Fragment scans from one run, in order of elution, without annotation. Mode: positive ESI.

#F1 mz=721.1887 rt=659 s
123.046 = 1, 685.465 = 24, 685.730 = 1, 686.469 = 1, 706.513 = 1, 718.501 = 1, 718.755 = 2, 718.998 = 2, 719.256 = 1, 719.511 = 1, 721.189 = 100

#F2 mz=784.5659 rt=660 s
123.046 = 1, 706.507 = 1, 766.030 = 1, 766.280 = 1, 766.537 = 1, 784.564 = 100

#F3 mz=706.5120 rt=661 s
705.508 = 1, 705.841 = 1, 706.177 = 89, 706.344 = 1, 706.512 = 100, 706.846 = 68

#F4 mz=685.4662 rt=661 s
123.045 = 1, 137.063 = 1, 181.090 = 1, 193.091 = 1, 195.109 = 1, 197.086 = 1, 211.102 = 1, 223.102 = 1, 253.118 = 1, 255.131 = 1, 267.130 = 1, 311.161 = 1, 329.171 = 1, 652.707 = 1, 652.966 = 1, 683.620 = 3, 685.465 = 100

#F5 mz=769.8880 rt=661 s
123.046 = 1, 226.961 = 1, 706.178 = 1, 706.510 = 1, 720.852 = 1, 721.188 = 1, 721.523 = 1, 733.009 = 1, 733.259 = 1, 733.513 = 1, 755.276 = 1, 755.530 = 1, 755.779 = 1, 766.281 = 1, 766.534 = 1, 766.785 = 1, 767.039 = 1, 769.888 = 100

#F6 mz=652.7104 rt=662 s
123.047 = 4, 137.062 = 2, 158.971 = 2, 181.091 = 3, 193.090 = 2, 195.108 = 2, 197.084 = 4, 209.086 = 4, 211.103 = 2, 235.141 = 2, 251.135 = 2, 253.115 = 2, 255.131 = 2, 271.127 = 2, 281.146 = 2, 293.148 = 2, 295.161 = 3, 311.154 = 2, 329.170 = 3, 349.210 = 2, 649.479 = 2, 652.709 = 100

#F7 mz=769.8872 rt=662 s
123.046 = 1, 226.960 = 1, 237.118 = 1, 720.852 = 1, 721.187 = 1, 721.520 = 1, 733.259 = 1, 733.517 = 1, 755.026 = 1, 766.287 = 1, 766.541 = 1, 766.789 = 1, 769.888 = 100

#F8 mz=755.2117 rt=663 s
123.046 = 1, 137.062 = 1, 195.108 = 1, 706.177 = 4, 706.512 = 7, 706.846 = 4, 707.180 = 2, 707.514 = 1, 722.005 = 1, 722.257 = 1, 722.511 = 1, 722.749 = 1, 735.860 = 1, 752.546 = 1, 753.297 = 1, 753.550 = 1, 755.212 = 100

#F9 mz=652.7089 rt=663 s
123.046 = 3, 137.061 = 3, 163.079 = 1, 179.072 = 1, 179.112 = 2, 181.090 = 4, 197.086 = 3, 211.100 = 2, 221.122 = 2, 223.100 = 2, 226.959 = 2, 237.120 = 3, 251.134 = 2, 255.130 = 2, 295.162 = 3, 323.160 = 1, 329.168 = 4, 351.193 = 2, 367.223 = 2, 649.476 = 2, 650.372 = 1, 652.709 = 100

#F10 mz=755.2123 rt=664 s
123.047 = 1, 137.063 = 1, 226.959 = 1, 706.176 = 3, 706.511 = 5, 706.847 = 4, 707.183 = 2, 707.512 = 1, 722.000 = 1, 722.256 = 1, 722.503 = 1, 753.549 = 1, 755.212 = 100

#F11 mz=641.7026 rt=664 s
123.046 = 4, 137.063 = 4, 179.072 = 2, 181.091 = 4, 193.091 = 2, 195.107 = 2, 197.085 = 3, 209.085 = 4, 211.099 = 2, 223.102 = 3, 235.140 = 2, 237.119 = 2, 253.115 = 2, 255.129 = 2, 271.128 = 2, 295.164 = 3, 323.157 = 2, 329.173 = 3, 341.174 = 2, 639.334 = 2, 639.375 = 2, 641.702 = 100

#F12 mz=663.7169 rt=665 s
123.047 = 6, 137.062 = 5, 158.970 = 3, 179.072 = 3, 181.090 = 6, 193.093 = 3, 195.106 = 6, 197.086 = 6, 209.086 = 4, 226.960 = 5, 237.117 = 4, 255.131 = 3, 313.176 = 3, 329.171 = 8, 335.195 = 2, 341.171 = 4, 345.161 = 3, 495.284 = 3, 630.691 = 4, 652.462 = 4, 652.709 = 3, 663.717 = 100

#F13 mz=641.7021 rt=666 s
123.047 = 6, 137.061 = 3, 181.089 = 5, 193.091 = 3, 195.108 = 3, 197.085 = 3, 209.088 = 5, 211.104 = 2, 221.125 = 2, 223.106 = 3, 237.119 = 4, 251.137 = 2, 267.132 = 3, 279.167 = 2, 295.167 = 3, 311.162 = 2, 329.168 = 4, 341.165 = 2, 369.201 = 2, 639.357 = 2, 639.435 = 4, 641.702 = 100

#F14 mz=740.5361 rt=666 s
123.046 = 1, 137.063 = 1, 195.106 = 1, 197.086 = 1, 226.960 = 1, 251.134 = 1, 255.132 = 1, 381.202 = 1, 385.196 = 1, 711.247 = 1, 711.746 = 1, 720.856 = 1, 721.188 = 1, 721.524 = 1, 721.999 = 2, 722.254 = 3, 722.506 = 4, 722.755 = 2, 723.012 = 1, 737.531 = 2, 738.530 = 1, 740.535 = 100

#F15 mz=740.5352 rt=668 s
123.046 = 1, 181.090 = 1, 195.106 = 1, 209.085 = 1, 237.118 = 1, 720.851 = 1, 722.006 = 2, 722.255 = 3, 722.505 = 2, 722.757 = 2, 737.529 = 1, 738.541 = 1, 740.535 = 100

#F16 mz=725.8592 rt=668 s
123.046 = 1, 255.129 = 1, 685.463 = 6, 686.468 = 3, 687.474 = 1, 689.230 = 1, 689.484 = 1, 689.735 = 1, 706.178 = 10, 706.510 = 11, 706.844 = 6, 707.180 = 2, 710.996 = 2, 711.250 = 4, 711.497 = 4, 711.750 = 2, 722.254 = 6, 722.508 = 7, 722.755 = 5, 723.003 = 3, 723.259 = 2, 725.860 = 100

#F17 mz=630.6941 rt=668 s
123.046 = 8, 137.062 = 6, 158.971 = 4, 181.090 = 6, 183.071 = 3, 193.093 = 4, 195.107 = 6, 197.086 = 6, 209.085 = 4, 221.123 = 3, 223.103 = 3, 226.958 = 5, 237.118 = 4, 255.132 = 6, 267.134 = 3, 293.183 = 3, 311.157 = 3, 313.174 = 4, 325.172 = 3, 329.172 = 7, 627.582 = 4, 630.695 = 100

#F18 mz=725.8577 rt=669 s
123.046 = 1, 685.462 = 4, 686.468 = 3, 688.984 = 1, 689.233 = 1, 689.486 = 1, 706.174 = 6, 706.509 = 5, 706.844 = 3, 707.178 = 1, 710.996 = 2, 711.248 = 3, 711.497 = 3, 711.746 = 2, 712.000 = 1, 721.998 = 1, 722.255 = 5, 722.504 = 4, 722.755 = 4, 723.005 = 2, 723.255 = 1, 725.858 = 100

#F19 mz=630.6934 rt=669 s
123.046 = 12, 137.061 = 5, 158.968 = 3, 177.094 = 3, 181.089 = 5, 183.070 = 4, 193.090 = 4, 195.106 = 6, 197.084 = 6, 209.085 = 4, 226.959 = 5, 237.117 = 4, 253.114 = 3, 253.148 = 3, 255.129 = 4, 267.130 = 3, 295.164 = 4, 313.173 = 4, 325.177 = 4, 329.171 = 11, 627.586 = 3, 630.693 = 100

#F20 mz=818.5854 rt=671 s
123.045 = 1, 193.089 = 1, 195.105 = 1, 197.086 = 1, 226.960 = 1, 403.208 = 1, 740.204 = 1, 740.534 = 1, 740.866 = 1, 774.554 = 1, 780.790 = 1, 815.581 = 1, 818.585 = 100

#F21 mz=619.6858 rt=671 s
123.045 = 11, 137.062 = 6, 158.970 = 3, 181.087 = 5, 193.091 = 4, 195.106 = 7, 209.086 = 4, 223.102 = 4, 226.958 = 3, 253.150 = 4, 267.131 = 4, 283.125 = 5, 313.172 = 6, 329.168 = 12, 345.162 = 3, 393.984 = 4, 476.014 = 3, 478.006 = 8, 540.027 = 21, 558.037 = 7, 617.368 = 4, 619.685 = 100

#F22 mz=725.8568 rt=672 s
685.463 = 2, 686.467 = 1, 706.173 = 1, 710.999 = 1, 711.248 = 1, 711.497 = 1, 722.251 = 1, 722.504 = 2, 722.756 = 1, 725.857 = 100

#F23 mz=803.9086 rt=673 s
123.046 = 1, 137.063 = 1, 179.075 = 1, 226.959 = 1, 251.137 = 1, 311.159 = 1, 725.524 = 1, 725.858 = 1, 726.189 = 1, 754.872 = 1, 755.211 = 1, 755.540 = 1, 755.879 = 1, 770.283 = 1, 803.909 = 100

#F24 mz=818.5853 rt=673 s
123.045 = 1, 181.092 = 1, 197.084 = 1, 209.087 = 1, 329.167 = 1, 385.197 = 1, 443.243 = 1, 725.526 = 1, 725.859 = 1, 726.186 = 1, 740.538 = 1, 774.219 = 1, 774.547 = 1, 774.900 = 1, 815.584 = 1, 818.584 = 100

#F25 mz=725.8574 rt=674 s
685.462 = 1, 686.464 = 1, 711.247 = 1, 722.253 = 1, 722.504 = 1, 722.752 = 1, 725.857 = 100

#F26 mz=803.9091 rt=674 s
123.045 = 1, 181.090 = 1, 209.084 = 1, 226.961 = 1, 725.522 = 1, 725.853 = 1, 740.197 = 1, 740.535 = 1, 740.863 = 1, 802.409 = 1, 803.909 = 100

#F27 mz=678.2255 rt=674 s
123.046 = 4, 137.062 = 3, 181.089 = 4, 183.069 = 2, 195.106 = 2, 197.086 = 2, 200.962 = 2, 209.086 = 2, 211.102 = 2, 226.959 = 3, 237.117 = 3, 251.134 = 2, 255.128 = 3, 267.130 = 2, 313.177 = 2, 329.168 = 3, 341.164 = 2, 369.202 = 3, 387.209 = 2, 663.712 = 2, 666.971 = 2, 678.224 = 100

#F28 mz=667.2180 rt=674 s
123.046 = 8, 132.992 = 2, 137.062 = 3, 181.089 = 4, 195.105 = 4, 197.084 = 4, 209.083 = 3, 211.101 = 3, 226.958 = 5, 237.117 = 4, 253.113 = 2, 255.129 = 4, 267.130 = 2, 295.161 = 2, 311.307 = 3, 323.159 = 2, 329.168 = 3, 664.220 = 2, 664.471 = 3, 665.367 = 2, 665.452 = 3, 667.217 = 100

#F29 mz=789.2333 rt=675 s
123.046 = 1, 137.061 = 1, 181.089 = 1, 197.086 = 1, 237.118 = 1, 251.135 = 1, 255.129 = 1, 725.521 = 1, 725.860 = 1, 726.192 = 1, 740.197 = 2, 740.531 = 3, 740.865 = 2, 741.202 = 1, 769.532 = 1, 769.788 = 1, 770.038 = 1, 770.287 = 1, 786.576 = 1, 787.574 = 1, 789.232 = 100

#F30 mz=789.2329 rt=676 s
123.046 = 1, 197.084 = 1, 226.958 = 1, 255.128 = 1, 725.522 = 1, 725.859 = 1, 740.199 = 1, 740.533 = 3, 740.873 = 2, 741.199 = 1, 741.537 = 1, 758.526 = 1, 769.534 = 1, 769.784 = 1, 770.033 = 1, 770.292 = 1, 786.571 = 1, 789.233 = 100

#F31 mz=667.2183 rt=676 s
123.046 = 6, 137.062 = 5, 179.075 = 2, 181.091 = 3, 183.069 = 2, 193.088 = 2, 197.085 = 4, 209.085 = 3, 226.959 = 3, 237.117 = 3, 249.154 = 2, 251.134 = 2, 253.118 = 2, 255.129 = 3, 267.131 = 2, 311.154 = 2, 311.305 = 3, 323.158 = 3, 329.168 = 2, 363.186 = 2, 665.392 = 2, 667.218 = 100

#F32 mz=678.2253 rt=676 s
123.045 = 6, 137.061 = 3, 163.079 = 2, 179.072 = 2, 181.089 = 2, 195.106 = 2, 197.084 = 3, 200.959 = 3, 209.085 = 2, 211.103 = 2, 226.957 = 3, 239.096 = 2, 251.134 = 2, 253.147 = 2, 255.128 = 3, 295.164 = 2, 313.171 = 2, 329.167 = 5, 369.203 = 2, 387.209 = 2, 666.968 = 2, 678.225 = 100

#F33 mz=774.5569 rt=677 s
123.045 = 1, 137.061 = 1, 181.089 = 1, 197.085 = 1, 209.085 = 1, 226.959 = 1, 255.129 = 1, 385.197 = 1, 725.521 = 7, 725.857 = 11, 726.192 = 7, 726.525 = 4, 726.860 = 2, 736.769 = 1, 737.008 = 1, 754.874 = 1, 758.527 = 1, 758.777 = 2, 759.030 = 1, 759.283 = 1, 771.694 = 1, 774.556 = 100

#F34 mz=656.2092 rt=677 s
123.045 = 8, 137.062 = 5, 181.089 = 5, 193.089 = 3, 195.105 = 4, 197.085 = 5, 209.087 = 4, 211.100 = 2, 223.102 = 2, 237.118 = 3, 251.133 = 2, 253.113 = 4, 255.127 = 4, 267.130 = 3, 269.142 = 2, 271.124 = 3, 295.164 = 2, 309.177 = 3, 329.167 = 4, 353.210 = 2, 653.373 = 3, 656.212 = 100

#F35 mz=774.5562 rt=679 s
123.046 = 1, 137.063 = 1, 181.089 = 1, 197.085 = 1, 226.958 = 1, 725.520 = 4, 725.856 = 7, 726.191 = 5, 726.520 = 2, 726.860 = 1, 736.767 = 1, 737.015 = 1, 737.262 = 1, 758.521 = 1, 758.784 = 1, 759.022 = 1, 759.282 = 1, 771.689 = 1, 774.556 = 100

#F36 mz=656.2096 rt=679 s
123.047 = 7, 137.062 = 6, 179.072 = 3, 181.089 = 6, 193.089 = 3, 195.107 = 3, 197.085 = 4, 209.083 = 3, 223.103 = 3, 235.138 = 4, 237.118 = 5, 251.135 = 3, 255.128 = 4, 267.129 = 3, 283.124 = 3, 295.158 = 3, 313.176 = 3, 329.166 = 4, 341.168 = 3, 369.201 = 3, 385.195 = 3, 656.209 = 100

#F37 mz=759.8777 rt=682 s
123.046 = 1, 137.061 = 1, 181.089 = 1, 197.084 = 1, 209.085 = 1, 267.128 = 1, 329.167 = 1, 714.748 = 1, 725.501 = 1, 725.760 = 1, 726.001 = 1, 726.260 = 1, 740.194 = 1, 740.532 = 1, 747.513 = 1, 747.767 = 1, 748.266 = 1, 757.414 = 1, 757.544 = 1, 757.698 = 1, 758.044 = 1, 759.878 = 100

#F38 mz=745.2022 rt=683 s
123.045 = 1, 137.061 = 1, 179.075 = 1, 181.089 = 1, 197.085 = 1, 200.958 = 1, 209.084 = 1, 237.116 = 1, 255.128 = 1, 387.215 = 1, 725.517 = 13, 725.754 = 4, 725.855 = 13, 726.006 = 3, 726.188 = 7, 726.255 = 2, 726.519 = 3, 726.756 = 1, 726.862 = 1, 743.402 = 1, 743.518 = 1, 745.202 = 100

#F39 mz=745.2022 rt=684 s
123.046 = 1, 137.061 = 1, 181.089 = 1, 255.128 = 1, 714.754 = 1, 725.515 = 6, 725.755 = 3, 725.854 = 5, 726.005 = 2, 726.187 = 2, 726.253 = 1, 726.516 = 2, 726.851 = 1, 743.688 = 1, 745.201 = 100

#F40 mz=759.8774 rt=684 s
123.046 = 1, 137.062 = 1, 197.085 = 1, 226.961 = 1, 237.116 = 1, 255.128 = 1, 329.168 = 1, 725.754 = 1, 726.010 = 1, 757.534 = 1, 759.878 = 100

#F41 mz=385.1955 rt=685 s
121.064 = 26, 123.045 = 67, 137.062 = 16, 177.094 = 12, 179.073 = 17, 179.112 = 17, 181.089 = 32, 183.068 = 38, 193.089 = 19, 195.104 = 11, 197.083 = 28, 209.085 = 16, 221.121 = 10, 223.099 = 15, 235.136 = 13, 237.117 = 21, 251.137 = 13, 253.111 = 11, 253.146 = 11, 255.128 = 100, 383.218 = 17, 385.193 = 12

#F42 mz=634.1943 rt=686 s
90.977 = 3, 123.046 = 8, 137.062 = 5, 158.969 = 5, 179.074 = 4, 181.089 = 7, 183.068 = 3, 193.091 = 4, 195.104 = 5, 197.083 = 5, 209.087 = 4, 211.098 = 3, 223.099 = 3, 226.958 = 9, 237.115 = 5, 255.128 = 6, 295.160 = 4, 313.173 = 4, 325.171 = 3, 329.168 = 16, 341.168 = 4, 634.195 = 100

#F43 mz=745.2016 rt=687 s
181.090 = 1, 725.513 = 2, 725.752 = 1, 725.855 = 1, 726.000 = 1, 726.187 = 1, 726.518 = 1, 745.202 = 100

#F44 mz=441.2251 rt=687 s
123.045 = 100, 137.061 = 32, 165.057 = 16, 177.093 = 22, 179.072 = 20, 179.108 = 18, 181.089 = 42, 183.068 = 19, 193.088 = 25, 195.103 = 28, 197.087 = 36, 209.087 = 28, 223.099 = 26, 235.138 = 26, 237.116 = 42, 251.131 = 21, 253.113 = 20, 255.129 = 33, 267.125 = 17, 295.161 = 16, 311.154 = 14, 439.244 = 25

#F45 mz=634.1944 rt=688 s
123.044 = 8, 137.059 = 4, 158.968 = 3, 177.093 = 3, 179.076 = 4, 181.089 = 7, 197.084 = 7, 209.085 = 4, 211.099 = 4, 226.960 = 11, 237.117 = 6, 251.132 = 3, 253.112 = 4, 255.127 = 5, 267.129 = 3, 271.124 = 3, 311.157 = 4, 313.172 = 3, 329.169 = 13, 631.345 = 5, 631.472 = 3, 634.194 = 100

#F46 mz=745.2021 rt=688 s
725.505 = 1, 725.754 = 1, 726.004 = 1, 745.201 = 100

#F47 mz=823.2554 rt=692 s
123.046 = 1, 137.062 = 1, 195.105 = 1, 197.084 = 1, 221.121 = 1, 223.099 = 1, 226.957 = 1, 237.117 = 1, 253.114 = 1, 255.128 = 1, 269.149 = 1, 443.241 = 1, 459.233 = 1, 744.871 = 1, 745.208 = 1, 745.543 = 1, 759.878 = 1, 774.555 = 1, 778.892 = 1, 821.469 = 1, 823.255 = 100

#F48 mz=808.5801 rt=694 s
123.047 = 1, 197.084 = 1, 226.960 = 1, 329.170 = 1, 744.862 = 1, 745.205 = 1, 745.537 = 1, 759.544 = 1, 759.876 = 2, 760.212 = 1, 760.555 = 1, 764.545 = 1, 808.579 = 100

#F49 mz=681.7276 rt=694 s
123.045 = 7, 137.062 = 3, 179.075 = 3, 179.109 = 2, 181.087 = 4, 193.089 = 3, 195.103 = 2, 197.084 = 7, 209.086 = 3, 221.122 = 2, 237.117 = 3, 253.114 = 3, 255.128 = 3, 267.126 = 3, 295.162 = 3, 313.171 = 3, 323.154 = 2, 329.168 = 3, 367.185 = 3, 678.481 = 2, 679.473 = 4, 681.727 = 100

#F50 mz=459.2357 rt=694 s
123.045 = 100, 137.061 = 46, 138.070 = 13, 165.058 = 25, 177.091 = 15, 181.090 = 46, 183.067 = 39, 193.089 = 23, 195.106 = 29, 197.085 = 43, 209.081 = 19, 223.101 = 13, 235.137 = 13, 237.118 = 29, 251.135 = 22, 253.116 = 14, 255.128 = 55, 267.128 = 17, 269.143 = 25, 325.173 = 16, 329.167 = 22, 457.348 = 20

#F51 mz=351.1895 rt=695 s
123.045 = 6, 179.075 = 3, 179.108 = 2, 181.088 = 7, 193.088 = 4, 209.087 = 4, 221.090 = 2, 221.120 = 4, 223.100 = 4, 235.104 = 3, 235.137 = 5, 237.117 = 4, 251.130 = 2, 279.166 = 3, 291.132 = 3, 291.167 = 4, 291.242 = 2, 293.146 = 10, 295.158 = 2, 349.196 = 100, 349.249 = 3, 351.191 = 14

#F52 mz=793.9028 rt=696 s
123.046 = 2, 137.062 = 1, 197.085 = 1, 209.086 = 1, 253.149 = 1, 255.130 = 1, 387.213 = 1, 744.867 = 5, 745.204 = 6, 745.538 = 6, 745.869 = 2, 746.202 = 1, 746.538 = 1, 751.529 = 1, 773.536 = 1, 773.791 = 1, 791.249 = 1, 791.538 = 1, 793.903 = 100

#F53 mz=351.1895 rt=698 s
123.045 = 7, 132.994 = 3, 163.078 = 5, 165.093 = 3, 177.095 = 2, 181.088 = 7, 193.090 = 4, 205.089 = 3, 207.105 = 2, 209.085 = 5, 219.108 = 3, 221.121 = 5, 223.100 = 7, 235.140 = 4, 237.115 = 2, 291.132 = 3, 291.165 = 4, 293.143 = 7, 295.159 = 4, 307.161 = 2, 349.196 = 100, 351.189 = 16

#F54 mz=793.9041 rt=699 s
123.046 = 1, 179.074 = 1, 197.084 = 1, 209.086 = 1, 223.104 = 1, 237.116 = 1, 255.130 = 1, 744.869 = 2, 745.202 = 3, 745.539 = 2, 745.874 = 1, 746.220 = 1, 773.537 = 1, 793.905 = 100

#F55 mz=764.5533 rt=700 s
123.045 = 2, 197.084 = 1, 226.962 = 1, 237.117 = 1, 255.128 = 1, 403.208 = 1, 729.008 = 1, 729.264 = 1, 729.509 = 1, 729.765 = 1, 744.871 = 10, 745.206 = 9, 745.541 = 5, 745.873 = 3, 746.211 = 1, 751.525 = 1, 762.032 = 2, 762.281 = 4, 762.538 = 3, 762.782 = 3, 763.036 = 1, 764.553 = 100

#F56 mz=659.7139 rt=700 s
123.046 = 12, 137.063 = 5, 179.075 = 3, 181.091 = 6, 195.105 = 4, 197.084 = 4, 209.085 = 3, 211.103 = 4, 237.118 = 4, 239.100 = 3, 253.113 = 3, 255.131 = 5, 291.170 = 3, 295.162 = 4, 311.156 = 4, 313.169 = 3, 329.166 = 5, 656.630 = 16, 657.387 = 3, 657.519 = 3, 657.622 = 7, 659.715 = 100

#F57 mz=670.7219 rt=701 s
123.046 = 12, 137.061 = 6, 179.077 = 4, 181.091 = 8, 193.092 = 3, 195.104 = 6, 197.085 = 6, 211.102 = 3, 223.100 = 6, 235.137 = 4, 237.118 = 6, 251.137 = 3, 253.113 = 3, 255.130 = 6, 295.160 = 3, 311.158 = 5, 313.171 = 4, 329.167 = 8, 367.189 = 4, 369.201 = 3, 667.482 = 4, 670.721 = 100

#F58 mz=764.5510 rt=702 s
123.045 = 1, 137.062 = 1, 181.089 = 1, 195.105 = 1, 729.259 = 1, 729.508 = 1, 744.869 = 3, 745.203 = 3, 745.536 = 2, 745.874 = 1, 746.206 = 1, 762.031 = 1, 762.278 = 1, 762.530 = 1, 762.786 = 1, 763.027 = 1, 764.551 = 100

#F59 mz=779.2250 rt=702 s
123.046 = 1, 137.061 = 1, 181.089 = 1, 197.085 = 1, 209.087 = 1, 211.101 = 1, 221.125 = 1, 271.124 = 1, 762.275 = 1, 776.538 = 1, 776.791 = 1, 777.049 = 1, 777.294 = 1, 777.547 = 1, 779.228 = 100

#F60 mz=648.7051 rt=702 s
123.046 = 11, 137.063 = 6, 179.076 = 3, 181.089 = 8, 183.071 = 3, 193.091 = 3, 195.103 = 4, 197.084 = 6, 209.085 = 4, 211.102 = 3, 237.117 = 4, 251.135 = 4, 255.128 = 5, 269.142 = 3, 311.157 = 3, 313.173 = 3, 325.172 = 3, 329.168 = 8, 330.171 = 3, 341.168 = 3, 345.168 = 3, 648.707 = 100

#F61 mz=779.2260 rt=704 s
123.046 = 1, 137.062 = 1, 181.089 = 1, 209.086 = 1, 251.133 = 1, 762.278 = 1, 776.544 = 1, 776.794 = 1, 777.037 = 1, 777.289 = 1, 777.538 = 1, 779.227 = 100

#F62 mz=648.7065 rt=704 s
121.066 = 3, 123.046 = 12, 137.062 = 10, 177.095 = 3, 181.088 = 5, 193.088 = 4, 195.106 = 4, 197.084 = 10, 207.103 = 3, 209.084 = 8, 235.138 = 3, 237.116 = 8, 251.139 = 4, 255.129 = 6, 311.156 = 5, 313.171 = 4, 325.172 = 3, 329.167 = 10, 330.168 = 4, 645.519 = 3, 645.569 = 3, 648.705 = 100

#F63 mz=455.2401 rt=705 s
121.068 = 22, 123.045 = 100, 137.062 = 38, 165.057 = 16, 177.093 = 16, 181.088 = 35, 193.088 = 29, 195.104 = 28, 197.084 = 39, 209.084 = 50, 211.100 = 24, 223.101 = 27, 235.139 = 16, 237.118 = 41, 251.095 = 20, 251.132 = 16, 253.112 = 19, 255.128 = 31, 267.130 = 27, 269.145 = 18, 323.156 = 19, 453.263 = 25

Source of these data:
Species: Mus musculus
MS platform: maXis
Preparation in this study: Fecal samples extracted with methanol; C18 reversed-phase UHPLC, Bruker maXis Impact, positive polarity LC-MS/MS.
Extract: methanol
Material: feces
Method: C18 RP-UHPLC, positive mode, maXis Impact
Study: SEED Mouse Fecal
Tags: mouse, fecal, SEED
